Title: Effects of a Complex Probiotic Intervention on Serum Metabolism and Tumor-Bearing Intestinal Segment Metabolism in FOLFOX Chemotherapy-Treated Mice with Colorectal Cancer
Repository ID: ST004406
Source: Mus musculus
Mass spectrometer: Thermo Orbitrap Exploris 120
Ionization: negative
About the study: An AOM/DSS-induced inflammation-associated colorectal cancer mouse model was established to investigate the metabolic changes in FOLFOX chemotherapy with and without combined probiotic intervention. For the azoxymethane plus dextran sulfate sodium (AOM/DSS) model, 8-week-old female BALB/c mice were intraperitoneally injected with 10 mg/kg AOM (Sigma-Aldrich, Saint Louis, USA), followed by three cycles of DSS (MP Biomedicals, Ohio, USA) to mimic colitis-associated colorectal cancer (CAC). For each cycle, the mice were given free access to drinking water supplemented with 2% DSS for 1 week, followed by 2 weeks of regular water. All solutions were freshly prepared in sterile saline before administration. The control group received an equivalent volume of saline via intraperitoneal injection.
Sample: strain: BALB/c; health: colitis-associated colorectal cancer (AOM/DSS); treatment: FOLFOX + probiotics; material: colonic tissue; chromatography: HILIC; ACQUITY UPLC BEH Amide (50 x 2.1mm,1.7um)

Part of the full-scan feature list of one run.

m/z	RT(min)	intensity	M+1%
220.898	1.29	1.8e5	-
188.035	1.29	9.0e4	-
303.082	1.29	7.0e4	-
341.743	1.29	6.9e4	-
187.050	1.29	6.7e4	-
326.109	1.30	5.6e5	-
193.879	1.30	2.8e5	-
266.088	1.30	1.7e5	-
343.740	1.30	8.8e4	-
400.072	1.30	7.7e4	-
233.154	1.30	6.6e4	-
204.924	1.31	2.6e5	-
267.072	1.31	1.7e5	-
194.056	1.31	1.5e5	-
268.030	1.31	1.4e5	-
149.903	1.31	1.2e5	-
325.769	1.31	9.5e4	-
138.019	1.31	8.3e4	-
126.905	1.31	7.5e4	-
222.895	1.31	7.3e4	-
238.009	1.31	6.9e4	-
155.020	1.32	5.1e5	-
327.766	1.32	1.6e5	-
847.579	1.32	1.2e5	-
179.988	1.32	1.1e5	-
85.004	1.32	1.1e5	-
148.970	1.32	1.1e5	-
190.050	1.32	8.4e4	-
193.024	1.32	7.4e4	-
88.012	1.32	7.2e4	-
146.958	1.32	6.1e4	-
280.853	1.32	5.3e4	-
572.241	1.33	1.7e5	-
389.208	1.33	1.6e5	-
819.549	1.33	1.6e5	-
256.019	1.33	1.2e5	-
588.215	1.33	1.1e5	-
168.913	1.33	1.1e5	-
309.795	1.33	9.6e4	-
599.261	1.33	9.5e4	-
